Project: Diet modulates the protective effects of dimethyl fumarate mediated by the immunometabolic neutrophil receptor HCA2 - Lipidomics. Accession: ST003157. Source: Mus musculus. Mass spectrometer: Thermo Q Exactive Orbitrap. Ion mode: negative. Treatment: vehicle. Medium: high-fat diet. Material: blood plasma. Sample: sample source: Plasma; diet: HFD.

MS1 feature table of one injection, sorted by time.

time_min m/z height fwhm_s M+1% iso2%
5.39 796.551 4.5e4 20 - -
5.39 971.507 3.7e4 15 52 -
5.39 650.403 3.3e4 9 - -
5.39 819.909 3.3e4 12 - -
5.42 422.307 1.2e5 7 27 -
5.42 446.332 6.1e4 9 - -
5.42 588.431 4.3e4 12 - -
5.42 591.366 3.1e4 15 - -
5.46 496.950 4.0e4 29 - -
5.48 501.396 4.3e5 36 33 -
5.48 656.887 8.4e4 34 - -
5.48 524.381 6.1e4 16 - -
5.51 463.323 5.7e4 6 - -
5.51 480.310 5.6e4 10 - -
5.51 698.478 4.4e4 8 - -
5.51 798.566 4.2e4 18 42 -
5.53 494.362 2.3e5 10 28 -
5.53 947.508 1.3e5 15 67 20
5.56 427.322 7.5e4 10 - -
5.56 634.447 5.1e4 12 41 -
5.56 577.484 4.2e4 26 - -
5.56 462.302 3.1e4 7 - -
5.59 860.567 5.2e4 8 - -
5.63 591.449 4.9e4 9 - -
5.63 564.937 4.8e4 32 - -
5.71 673.393 7.3e5 10 51 -
5.71 923.507 6.2e5 16 58 14
5.71 691.504 4.2e5 13 - -
5.71 877.359 2.7e5 10 - -
5.71 561.324 1.7e5 8 - -
5.71 762.534 1.6e5 15 - -
5.71 945.487 1.4e5 13 - -
5.71 866.557 1.1e5 22 - -
5.71 818.557 9.9e4 15 - -
5.76 631.483 2.7e5 13 - -
5.76 525.393 9.2e4 26 - -
5.76 477.395 7.9e4 42 - -
5.76 440.081 5.9e4 20 - -
5.80 872.495 6.4e5 11 - -
5.80 1008.471 4.9e5 11 - -
5.80 465.341 4.5e5 8 - -
5.80 441.088 3.5e5 17 - -
5.80 588.898 3.5e5 17 - -
5.80 361.164 3.1e5 15 - -
5.80 1076.458 2.9e5 11 - -
5.80 378.153 2.5e5 15 - -
5.80 615.945 2.5e5 13 - -
5.80 794.482 1.9e5 11 - -
5.80 547.957 1.9e5 17 - -
5.80 905.521 1.9e5 13 - -
5.80 342.000 1.8e5 17 - -
5.80 1013.477 1.5e5 17 - -
5.80 663.422 1.1e5 28 - -
5.85 325.184 7.3e5 10 - -
5.85 293.176 6.1e5 10 - -
5.85 351.252 5.5e5 7 - -
5.85 311.169 5.4e5 10 - -
5.85 315.041 5.3e5 10 - -
5.85 520.910 4.1e5 15 - -
5.85 339.200 3.5e5 13 - -
5.85 590.420 3.3e5 17 - -
5.85 675.407 3.2e5 10 - -
5.85 590.447 3.0e5 15 - -
5.85 487.227 2.3e5 7 - -
5.85 503.411 2.3e5 25 52 -
5.85 930.458 2.3e5 10 - -
5.85 674.413 2.2e5 7 - -
5.85 452.923 2.1e5 15 - -
5.85 523.377 2.1e5 13 - -
5.85 555.214 2.0e5 10 - -
5.85 575.469 1.9e5 59 60 -
5.85 300.005 1.8e5 10 - -
5.85 534.925 1.5e5 15 - -
5.85 459.327 1.4e5 27 - -
5.85 842.556 1.3e5 17 - -
5.89 717.520 2.9e5 12 - -
5.89 650.440 2.8e5 15 - -
5.89 881.519 1.5e5 10 - -
5.92 624.426 6.5e5 14 35 10
5.92 692.413 1.2e5 11 37 -
5.92 760.401 8.4e4 11 - -
5.92 564.936 6.4e4 11 - -
5.92 632.925 5.6e4 66 - -
5.92 311.202 4.6e4 7 - -
5.92 670.902 4.6e4 62 - -
5.92 339.327 4.0e4 11 - -
5.97 564.404 6.2e5 14 31 -
6.01 1443.786 4.4e4 9 - -
6.05 1368.766 2.9e5 14 70 -
6.05 847.596 3.8e4 8 - -
6.05 525.359 3.4e4 9 - -
6.05 1504.741 3.3e4 8 - -
6.05 787.512 3.2e4 25 36 -
6.08 866.557 9.6e4 22 65 -
6.08 490.358 7.4e4 10 33 -
6.08 1437.758 4.2e4 10 - -
6.08 676.457 3.2e4 17 - -
6.08 606.385 3.2e4 10 46 -
6.12 560.436 1.7e5 9 29 -
6.12 574.457 8.0e4 12 - -
6.12 536.389 6.2e4 16 29 -
6.12 910.545 5.3e4 15 39 -
6.14 842.557 2.6e5 15 51 -
6.14 590.447 2.1e5 11 - -
6.14 461.364 4.3e4 7 27 -
6.14 978.532 3.8e4 13 38 -
6.14 796.552 3.7e4 23 63 -
6.18 841.504 1.2e5 11 38 12
6.18 656.886 1.0e5 64 - -
6.18 496.949 3.4e4 58 - -
6.21 780.547 1.9e5 11 52 -
6.21 746.499 9.5e4 13 47 -
6.21 743.536 3.2e4 29 - -
6.21 479.357 3.2e4 19 42 -
6.21 848.536 3.2e4 9 - -
6.27 1444.797 4.8e4 11 52 -
6.30 604.463 6.1e5 11 35 7
6.30 762.509 1.9e5 12 56 15
6.30 705.520 1.1e5 11 39 10
6.30 818.556 8.2e4 21 41 27
6.30 1339.707 7.2e4 9 71 -
6.30 645.499 7.0e4 11 50 -
6.30 1004.190 4.0e4 11 61 -
6.30 949.521 3.5e4 22 48 -
6.33 1394.781 7.4e4 13 82 61
6.35 769.551 9.7e4 12 55 -
6.35 750.537 8.1e4 10 54 -
6.35 796.514 6.0e4 24 45 -
6.35 776.500 3.9e4 8 - -
6.35 465.395 3.8e4 10 - -
6.35 646.857 3.4e4 62 - -
6.39 704.533 6.7e4 10 - -
6.41 1119.716 3.3e5 10 68 30
6.41 1534.849 1.2e5 10 82 49
6.41 911.462 1.1e5 11 96 -
6.41 586.452 3.2e4 15 - -
6.44 1356.765 5.5e5 10 77 34
6.44 817.504 4.6e5 13 50 13
6.44 782.499 1.3e5 12 51 -
6.44 1424.753 1.3e5 12 73 31
6.44 903.465 8.5e4 10 130 -
6.44 637.433 8.1e4 8 - -
6.44 885.491 7.1e4 11 44 -
6.44 1133.695 6.5e4 10 88 -
6.44 1492.742 6.3e4 10 79 -
6.44 1538.796 5.9e4 6 85 -
6.44 953.480 5.6e4 9 40 -
6.44 1021.466 3.7e4 8 - -
6.44 555.463 3.2e4 21 - -
6.47 1470.811 2.4e5 12 89 45
6.47 735.531 2.0e5 10 41 13
6.47 675.509 6.9e4 12 54 -
6.47 616.462 6.0e4 12 34 -
6.47 919.460 3.8e4 19 118 -
6.47 768.901 3.6e4 18 - -
6.47 1606.786 3.3e4 14 - -
6.47 805.487 3.1e4 20 - -
6.50 738.509 1.2e5 11 50 -
6.50 829.489 8.7e4 10 - -
6.50 1323.711 5.8e4 10 76 -
6.50 553.425 4.2e4 26 40 -
6.50 804.481 3.6e4 10 - -
6.50 1015.492 3.4e4 19 - -
6.52 854.499 2.0e5 10 - -
6.52 925.524 1.8e5 16 63 19
6.52 1388.791 1.6e5 11 65 -
6.52 642.439 1.1e5 8 33 -
6.52 1269.734 7.6e4 8 47 -
6.52 947.505 5.4e4 18 59 -
6.52 710.427 5.0e4 8 - -
6.52 778.415 4.9e4 8 - -
6.52 532.446 4.2e4 22 - -
6.52 567.336 4.0e4 9 - -
6.52 876.482 3.8e4 8 68 -
6.52 749.546 3.6e4 11 - -
6.52 659.430 3.3e4 11 - -
6.55 844.571 8.1e4 15 48 -
6.55 724.874 6.8e4 62 - -
6.55 731.536 4.3e4 19 54 -
6.55 881.520 4.0e4 8 - -
6.55 577.449 3.6e4 9 - -
6.55 914.391 3.3e4 8 - -
6.58 857.518 1.4e5 15 58 12
6.58 636.462 5.7e4 14 52 -
6.58 505.427 5.6e4 26 - -
6.58 743.488 3.6e4 16 57 -
6.63 793.504 5.8e5 10 49 13
6.63 861.492 8.1e4 13 51 -
6.63 929.480 5.5e4 13 34 -
6.63 997.467 4.7e4 9 52 -
6.63 812.524 3.7e4 12 - -
6.63 1065.453 3.2e4 11 62 -
6.65 872.547 2.5e5 12 56 20
6.65 638.441 1.7e5 11 29 -
6.65 578.420 1.2e5 13 24 -
6.65 474.362 9.7e4 11 31 -
6.65 867.520 7.9e4 14 - -
6.65 973.510 3.2e4 11 49 -
6.68 761.546 3.6e5 11 38 11
6.68 905.521 1.8e5 10 47 16
